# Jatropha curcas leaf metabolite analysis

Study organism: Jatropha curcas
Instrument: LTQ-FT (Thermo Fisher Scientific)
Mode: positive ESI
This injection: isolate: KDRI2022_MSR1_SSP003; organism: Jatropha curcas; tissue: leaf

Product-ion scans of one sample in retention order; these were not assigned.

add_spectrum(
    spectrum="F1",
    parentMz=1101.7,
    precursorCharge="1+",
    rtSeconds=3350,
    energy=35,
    msms=[(324.3,1),(339.2,5),(372.4,2),(391.4,4),(485.2,10),(486.3,7),(504.3,3),(514.3,4),(536.3,4),(598.4,4),(607.5,11),(619.3,2),(632.3,4),(647.3,28),(665.3,100),(730.4,1),(745.3,2),(834.3,3),(859.4,2),(874.4,1),(875.2,2),(891.4,4),(892.4,6),(970.4,5),(988.4,3),(1043.4,15),(1073.5,1),(1083.6,22)]
)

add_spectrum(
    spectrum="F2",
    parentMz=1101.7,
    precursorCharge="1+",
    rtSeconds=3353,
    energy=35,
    msms=[(339.3,6),(357.3,2),(391.2,3),(411.3,1),(485.3,14),(486.3,7),(504.3,3),(514.2,2),(536.3,3),(598.3,5),(607.3,10),(632.4,3),(637.3,2),(647.3,23),(665.3,100),(745.3,2),(778.2,2),(834.4,3),(859.3,3),(874.3,1),(891.5,5),(892.5,7),(970.5,5),(988.4,5),(1043.4,18),(1073.5,1),(1083.6,23)]
)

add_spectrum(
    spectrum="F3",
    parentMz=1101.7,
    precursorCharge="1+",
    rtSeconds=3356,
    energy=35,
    msms=[(311.2,3),(339.3,6),(372.1,3),(391.4,3),(485.3,16),(486.3,7),(504.3,5),(514.2,2),(536.3,2),(598.3,4),(607.3,10),(619.4,3),(632.3,4),(637.3,2),(647.4,29),(665.3,100),(745.3,4),(834.3,2),(873.6,2),(875.5,2),(891.4,6),(892.5,9),(970.4,6),(988.3,5),(1043.4,22),(1073.5,2),(1083.5,34),(1084.1,3)]
)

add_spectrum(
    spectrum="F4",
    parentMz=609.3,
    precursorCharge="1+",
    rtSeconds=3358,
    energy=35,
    msms=[(174.1,2),(192.2,1),(195.2,12),(224.3,2),(236.2,6),(336.2,2),(348.3,2),(365.2,12),(366.2,2),(368.3,11),(380.3,1),(395.3,3),(396.3,6),(397.3,79),(398.3,1),(404.3,1),(413.4,1),(434.2,3),(436.1,13),(448.2,100),(560.3,1),(577.3,20),(580.3,1),(591.3,3),(592.3,4)]
)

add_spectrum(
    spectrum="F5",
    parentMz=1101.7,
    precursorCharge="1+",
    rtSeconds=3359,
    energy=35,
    msms=[(339.2,4),(357.4,1),(372.3,2),(391.1,2),(485.3,17),(486.3,7),(504.3,4),(514.3,1),(535.9,2),(598.3,3),(607.2,11),(632.3,3),(637.3,2),(647.4,26),(665.4,100),(712.3,1),(745.3,4),(833.6,2),(834.4,2),(875.2,1),(891.4,7),(892.4,3),(970.4,4),(988.3,2),(1043.4,26),(1073.6,2),(1083.1,2),(1083.7,24)]
)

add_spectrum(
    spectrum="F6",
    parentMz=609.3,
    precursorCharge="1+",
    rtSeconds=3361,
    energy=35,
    msms=[(174.1,3),(192.2,1),(195.1,11),(224.2,3),(236.1,6),(322.1,1),(336.3,1),(348.3,1),(365.2,11),(366.3,2),(368.2,9),(380.3,1),(395.3,3),(396.5,10),(397.3,75),(398.4,1),(404.2,2),(413.2,2),(434.3,3),(436.1,13),(448.2,100),(560.4,1),(577.3,20),(591.3,2),(592.2,3)]
)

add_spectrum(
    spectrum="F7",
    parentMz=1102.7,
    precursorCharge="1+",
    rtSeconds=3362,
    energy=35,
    msms=[(339.2,5),(340.3,4),(391.2,3),(457.5,3),(485.2,23),(486.3,31),(491.5,3),(504.4,6),(515.3,3),(536.2,7),(537.2,4),(607.3,7),(608.4,9),(647.4,24),(648.3,20),(665.3,66),(666.3,100),(746.3,8),(860.4,3),(874.4,3),(891.7,3),(892.4,10),(893.4,5),(971.5,4),(989.5,8),(1044.4,28),(1074.2,3),(1084.6,50)]
)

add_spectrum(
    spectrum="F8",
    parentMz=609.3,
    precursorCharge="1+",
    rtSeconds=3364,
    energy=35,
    msms=[(174.2,3),(192.1,2),(195.1,12),(224.1,2),(236.2,7),(336.3,2),(348.3,2),(365.2,13),(366.3,2),(368.3,10),(380.3,2),(395.3,3),(396.3,8),(397.2,81),(398.3,1),(404.3,2),(413.4,1),(434.3,3),(436.2,14),(448.2,100),(560.3,1),(577.3,20),(591.4,2),(592.3,3)]
)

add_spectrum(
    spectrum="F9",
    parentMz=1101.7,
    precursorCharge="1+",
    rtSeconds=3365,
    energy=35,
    msms=[(339.3,6),(357.1,2),(391.2,2),(485.3,17),(486.3,7),(504.2,5),(514.4,1),(535.2,1),(598.3,2),(607.3,10),(619.4,1),(632.3,5),(637.4,1),(647.3,25),(665.3,100),(745.5,4),(833.3,2),(834.5,2),(859.4,1),(874.6,2),(875.4,1),(891.5,5),(892.3,7),(970.4,4),(988.5,3),(1043.4,19),(1073.6,2),(1083.6,29)]
)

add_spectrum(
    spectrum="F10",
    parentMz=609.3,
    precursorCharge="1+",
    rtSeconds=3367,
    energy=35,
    msms=[(174.2,2),(192.1,2),(195.1,12),(224.2,2),(236.2,6),(336.1,1),(348.2,1),(365.3,10),(366.3,2),(368.2,8),(380.3,2),(395.2,3),(396.4,9),(397.3,71),(404.3,1),(413.4,1),(434.3,3),(436.3,13),(448.3,100),(560.3,1),(577.3,19),(591.4,2),(592.3,2)]
)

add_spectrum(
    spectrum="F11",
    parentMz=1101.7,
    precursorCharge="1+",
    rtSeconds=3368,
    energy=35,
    msms=[(339.3,6),(391.3,3),(485.3,16),(486.2,9),(504.3,8),(514.1,2),(536.6,3),(579.6,2),(607.3,10),(619.4,2),(632.4,4),(637.3,3),(647.3,30),(664.8,9),(665.4,100),(745.3,4),(830.4,2),(833.3,2),(834.3,3),(859.2,2),(874.0,3),(891.3,9),(892.3,5),(970.4,7),(988.4,6),(1043.4,18),(1073.8,2),(1083.7,30)]
)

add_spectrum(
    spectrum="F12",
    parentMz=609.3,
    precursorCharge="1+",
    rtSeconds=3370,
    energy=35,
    msms=[(174.2,2),(192.2,2),(195.1,13),(224.2,2),(236.3,6),(333.4,1),(336.2,2),(348.3,2),(365.2,12),(366.3,2),(368.2,9),(380.3,2),(395.3,1),(397.2,77),(398.1,2),(404.2,1),(413.3,2),(434.3,2),(436.2,13),(448.2,100),(560.3,2),(577.3,20),(591.3,2),(592.4,3)]
)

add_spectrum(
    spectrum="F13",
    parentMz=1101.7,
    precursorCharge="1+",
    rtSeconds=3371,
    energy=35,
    msms=[(311.3,2),(339.2,4),(357.3,2),(372.2,1),(391.4,1),(485.3,16),(486.3,9),(504.3,4),(514.3,2),(536.4,2),(598.3,4),(607.3,4),(619.5,2),(632.4,4),(647.3,22),(665.3,100),(745.4,3),(834.5,2),(859.4,3),(873.5,2),(875.2,2),(891.4,6),(892.3,6),(970.3,3),(988.6,6),(1043.4,23),(1073.6,3),(1083.6,27)]
)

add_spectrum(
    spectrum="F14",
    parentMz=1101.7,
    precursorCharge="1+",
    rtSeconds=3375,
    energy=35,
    msms=[(339.3,7),(357.2,3),(372.3,3),(391.2,3),(485.3,24),(486.3,8),(504.4,4),(514.2,3),(536.2,2),(607.4,13),(619.5,2),(632.5,2),(647.4,33),(665.4,100),(745.3,3),(778.3,2),(816.9,2),(834.2,2),(857.4,2),(874.2,4),(875.2,2),(891.4,9),(892.3,5),(970.5,7),(988.4,4),(1043.5,23),(1073.6,2),(1083.7,36)]
)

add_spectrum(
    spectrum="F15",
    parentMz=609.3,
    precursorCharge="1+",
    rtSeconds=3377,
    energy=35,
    msms=[(174.2,2),(192.2,1),(195.1,12),(224.2,2),(236.2,6),(336.2,2),(348.3,2),(365.3,12),(366.3,1),(368.2,9),(380.2,2),(395.3,2),(396.5,8),(397.3,76),(398.3,1),(404.3,2),(413.2,1),(434.3,3),(436.2,14),(448.2,100),(560.3,1),(577.3,19),(591.3,2),(592.2,3)]
)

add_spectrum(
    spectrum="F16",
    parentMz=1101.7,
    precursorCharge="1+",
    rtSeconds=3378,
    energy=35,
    msms=[(311.5,1),(339.1,4),(357.2,1),(391.3,2),(456.4,2),(485.2,10),(486.3,8),(504.2,2),(514.4,1),(598.4,1),(607.3,10),(619.3,4),(647.3,23),(665.3,100),(727.7,1),(833.6,2),(859.4,3),(874.8,2),(875.5,1),(891.6,5),(892.6,10),(970.6,4),(988.3,2),(1043.4,14),(1083.6,19)]
)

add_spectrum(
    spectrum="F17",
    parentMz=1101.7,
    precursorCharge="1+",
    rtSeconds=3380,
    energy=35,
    msms=[(339.2,5),(357.1,3),(372.3,2),(391.3,3),(455.9,2),(485.3,16),(486.2,8),(504.3,4),(514.3,4),(598.4,3),(607.4,10),(632.4,4),(637.2,3),(647.4,23),(665.4,100),(712.3,2),(745.5,4),(816.3,2),(833.6,2),(859.5,2),(874.7,3),(891.4,6),(892.4,8),(970.5,3),(988.5,3),(1043.5,16),(1073.4,3),(1083.6,25)]
)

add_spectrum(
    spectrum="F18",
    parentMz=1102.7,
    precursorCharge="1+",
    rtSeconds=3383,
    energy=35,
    msms=[(339.2,8),(485.3,13),(486.3,21),(487.3,4),(504.4,4),(515.0,5),(537.3,4),(607.3,12),(608.3,10),(647.4,22),(648.4,21),(665.2,62),(666.3,100),(746.2,6),(835.4,3),(859.7,5),(874.0,5),(875.6,4),(891.8,6),(892.7,8),(893.3,3),(971.6,6),(989.3,3),(1043.4,3),(1044.5,30),(1074.5,8),(1083.8,3),(1084.6,52)]
)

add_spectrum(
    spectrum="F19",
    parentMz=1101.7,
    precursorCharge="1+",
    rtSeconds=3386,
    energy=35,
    msms=[(339.2,5),(357.1,2),(391.4,4),(422.2,2),(485.4,15),(486.4,9),(504.3,7),(514.3,5),(535.2,2),(536.3,2),(598.3,4),(607.4,7),(616.3,1),(632.4,2),(637.3,2),(647.4,21),(665.3,100),(745.4,2),(833.3,2),(834.5,2),(859.3,4),(891.4,3),(892.5,6),(970.5,6),(988.5,5),(1043.5,22),(1073.6,6),(1083.6,24)]
)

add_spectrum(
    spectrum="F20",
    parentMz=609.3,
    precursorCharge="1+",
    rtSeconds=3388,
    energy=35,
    msms=[(174.2,2),(192.1,2),(195.2,13),(224.2,2),(236.2,7),(336.2,2),(348.4,1),(353.2,1),(365.2,12),(366.3,1),(368.2,9),(380.4,1),(395.2,1),(397.2,84),(398.3,1),(404.1,1),(413.3,2),(434.3,3),(436.2,14),(448.2,100),(560.3,1),(577.3,20),(591.3,3),(592.2,3)]
)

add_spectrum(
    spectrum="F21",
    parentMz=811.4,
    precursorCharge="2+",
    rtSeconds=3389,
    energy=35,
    msms=[(308.2,2),(439.3,2),(456.2,2),(538.3,2),(666.2,14),(667.0,2),(680.2,53),(681.0,8),(722.7,14),(723.5,3),(728.1,5),(736.6,100),(737.5,20),(788.2,18),(789.0,5),(793.2,7),(794.1,5),(801.8,6),(994.4,4),(995.5,2),(1065.5,7),(1066.5,5),(1164.5,14),(1165.5,12),(1166.5,5),(1221.5,6),(1222.6,6),(1223.6,2)]
)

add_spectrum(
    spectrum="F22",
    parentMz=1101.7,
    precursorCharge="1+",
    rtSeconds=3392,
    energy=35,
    msms=[(339.2,5),(391.3,2),(456.2,1),(485.3,14),(486.2,10),(504.2,4),(514.3,2),(536.3,2),(598.5,1),(607.3,11),(632.3,3),(647.4,29),(665.3,100),(712.6,1),(745.3,2),(833.4,2),(834.4,3),(857.4,2),(859.3,2),(873.5,2),(875.3,1),(891.4,7),(892.4,5),(970.5,4),(988.4,4),(1043.5,14),(1073.4,2),(1083.7,23)]
)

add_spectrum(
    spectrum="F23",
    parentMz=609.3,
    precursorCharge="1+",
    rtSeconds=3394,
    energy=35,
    msms=[(174.1,2),(192.1,1),(195.1,14),(224.2,2),(236.2,4),(336.2,1),(348.3,2),(354.3,1),(365.2,10),(366.1,2),(368.2,9),(380.2,2),(386.3,1),(395.2,2),(396.3,5),(397.2,79),(398.2,1),(404.3,2),(413.2,1),(434.2,2),(436.2,12),(448.2,100),(577.3,19),(591.3,2),(592.3,3)]
)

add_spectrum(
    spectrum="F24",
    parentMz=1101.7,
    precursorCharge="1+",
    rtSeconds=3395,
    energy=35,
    msms=[(339.2,4),(357.3,3),(391.3,2),(422.2,1),(485.3,20),(486.3,5),(504.2,3),(514.3,3),(536.4,2),(607.3,11),(619.2,2),(632.3,4),(637.4,2),(647.3,23),(664.7,7),(665.4,100),(712.5,2),(730.2,1),(745.4,3),(834.4,3),(859.6,2),(875.3,1),(891.4,10),(892.4,7),(970.4,5),(1043.3,16),(1073.6,2),(1083.6,28)]
)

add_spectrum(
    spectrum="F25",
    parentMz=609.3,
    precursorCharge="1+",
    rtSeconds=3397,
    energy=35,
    msms=[(174.1,2),(192.1,1),(195.2,11),(224.1,2),(236.2,5),(336.2,1),(348.2,1),(353.1,1),(365.2,9),(366.2,2),(368.2,10),(380.3,1),(395.2,3),(396.4,6),(397.2,76),(398.3,1),(404.3,2),(413.3,1),(434.1,2),(436.2,13),(448.2,100),(560.3,1),(577.3,20),(580.2,1),(591.3,2),(592.2,4)]
)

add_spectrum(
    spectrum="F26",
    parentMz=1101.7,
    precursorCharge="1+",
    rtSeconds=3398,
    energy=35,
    msms=[(311.2,2),(339.3,3),(357.3,1),(391.2,2),(485.3,10),(486.2,7),(504.3,4),(514.4,3),(536.3,3),(598.3,4),(607.3,9),(619.3,1),(632.4,2),(637.3,2),(647.3,19),(665.3,100),(712.5,2),(745.3,3),(859.4,2),(875.5,2),(891.4,6),(892.3,5),(970.3,2),(988.5,5),(1043.3,21),(1073.3,1),(1073.9,2),(1083.6,24)]
)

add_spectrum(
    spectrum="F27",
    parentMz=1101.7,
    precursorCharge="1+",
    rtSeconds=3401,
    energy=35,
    msms=[(339.2,4),(372.4,2),(391.2,3),(422.2,2),(456.3,2),(485.3,13),(486.2,7),(504.3,2),(514.2,4),(536.3,3),(598.2,1),(607.2,6),(632.4,4),(647.3,28),(665.3,100),(745.4,1),(778.5,3),(833.9,1),(859.7,2),(875.5,2),(891.4,4),(892.5,6),(922.5,1),(970.4,5),(988.6,5),(1043.4,23),(1073.6,2),(1083.6,23)]
)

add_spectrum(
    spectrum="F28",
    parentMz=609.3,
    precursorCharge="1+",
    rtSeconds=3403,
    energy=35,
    msms=[(174.2,3),(192.2,1),(195.1,13),(224.2,3),(236.1,5),(336.2,1),(348.2,2),(365.2,10),(366.3,2),(368.2,9),(380.3,2),(395.2,2),(397.2,82),(398.2,2),(413.4,1),(434.2,3),(436.1,13),(448.2,100),(560.2,1),(577.3,19),(580.2,2),(591.3,2),(592.4,3)]
)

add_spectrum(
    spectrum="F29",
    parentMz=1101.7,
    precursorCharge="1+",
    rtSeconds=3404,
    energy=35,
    msms=[(339.3,4),(356.9,2),(391.2,3),(485.3,16),(486.2,7),(504.3,4),(514.2,1),(536.2,2),(579.4,2),(598.4,2),(607.4,8),(632.3,6),(637.4,3),(647.4,25),(665.3,100),(730.4,2),(745.2,2),(745.9,2),(834.4,1),(859.1,2),(891.4,7),(892.4,4),(970.4,4),(988.5,4),(1043.5,17),(1073.5,3),(1083.1,6),(1083.7,22)]
)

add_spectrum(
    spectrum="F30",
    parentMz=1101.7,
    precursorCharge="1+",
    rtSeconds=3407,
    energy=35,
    msms=[(339.1,5),(372.1,2),(391.3,4),(456.3,2),(485.3,16),(486.1,7),(504.3,4),(514.4,2),(536.2,3),(598.4,2),(607.3,7),(619.3,2),(632.2,3),(647.3,28),(665.3,100),(745.3,2),(834.3,4),(873.7,2),(874.7,1),(891.4,7),(892.4,6),(970.4,3),(988.4,3),(998.6,1),(1042.4,2),(1043.4,20),(1073.5,2),(1083.6,33)]
)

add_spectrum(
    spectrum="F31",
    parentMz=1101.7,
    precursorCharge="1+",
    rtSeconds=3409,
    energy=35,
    msms=[(339.1,4),(357.4,2),(372.3,3),(391.2,3),(485.3,13),(486.2,6),(504.3,4),(514.2,2),(535.8,2),(598.3,2),(607.4,10),(619.3,1),(632.3,2),(647.4,22),(665.3,100),(745.4,2),(859.4,2),(873.3,1),(891.4,5),(892.3,4),(970.4,6),(988.5,3),(1042.9,2),(1043.5,16),(1073.5,3),(1079.5,1),(1083.1,3),(1083.7,28)]
)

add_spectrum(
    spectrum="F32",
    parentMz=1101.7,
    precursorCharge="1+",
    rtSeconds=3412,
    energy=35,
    msms=[(339.1,9),(357.2,1),(372.2,2),(391.4,3),(485.3,18),(486.3,10),(504.4,6),(514.3,1),(536.3,3),(598.4,3),(607.3,12),(619.5,3),(632.3,2),(647.3,35),(665.4,100),(730.3,2),(745.3,3),(833.4,2),(834.4,3),(859.4,4),(891.4,7),(892.4,7),(970.6,4),(988.5,4),(1043.4,20),(1073.5,2),(1083.1,3),(1083.7,26)]
)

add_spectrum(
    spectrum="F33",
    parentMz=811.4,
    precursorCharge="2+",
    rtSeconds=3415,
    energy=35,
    msms=[(308.2,3),(666.2,14),(667.0,3),(679.8,18),(680.5,46),(681.4,3),(722.8,16),(723.5,4),(727.8,4),(728.6,3),(736.4,35),(737.0,100),(737.9,4),(788.3,17),(789.0,6),(793.7,11),(794.5,3),(801.8,4),(802.5,3),(994.5,3),(995.5,3),(1065.5,6),(1066.6,5),(1164.5,14),(1165.5,17),(1166.6,5),(1221.5,5),(1222.5,6)]
)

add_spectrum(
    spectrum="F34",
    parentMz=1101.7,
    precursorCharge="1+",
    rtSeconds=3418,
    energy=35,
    msms=[(339.2,7),(357.3,3),(372.1,2),(391.3,3),(485.3,18),(486.3,9),(504.4,8),(514.3,3),(536.4,4),(598.5,2),(607.3,12),(632.4,4),(647.3,25),(665.3,100),(745.3,3),(833.8,2),(834.5,1),(859.3,2),(873.5,2),(875.1,1),(891.4,8),(892.4,5),(970.6,4),(988.5,4),(1043.5,21),(1073.7,2),(1083.1,4),(1083.7,29)]
)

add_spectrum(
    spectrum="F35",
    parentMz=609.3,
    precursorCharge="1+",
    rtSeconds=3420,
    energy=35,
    msms=[(174.2,2),(192.1,1),(195.2,11),(224.2,2),(236.2,7),(336.2,2),(337.2,1),(348.2,2),(364.6,1),(365.3,10),(366.3,1),(368.2,9),(380.3,2),(395.3,3),(396.4,9),(397.3,74),(398.3,1),(404.2,2),(413.2,1),(434.2,3),(436.2,14),(448.2,100),(560.3,1),(577.3,20),(580.3,1),(591.2,2),(592.3,3)]
)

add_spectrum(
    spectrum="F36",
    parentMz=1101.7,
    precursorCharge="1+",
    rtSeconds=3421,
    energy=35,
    msms=[(339.2,5),(357.1,2),(372.2,2),(391.3,2),(485.3,14),(486.1,10),(504.2,6),(514.0,2),(518.0,2),(598.5,6),(607.4,14),(619.4,2),(632.3,3),(647.4,27),(665.3,100),(745.4,2),(778.5,3),(833.6,2),(859.6,2),(873.8,3),(875.5,2),(891.4,5),(892.4,7),(970.6,7),(988.6,4),(1043.4,17),(1073.6,2),(1083.7,25)]
)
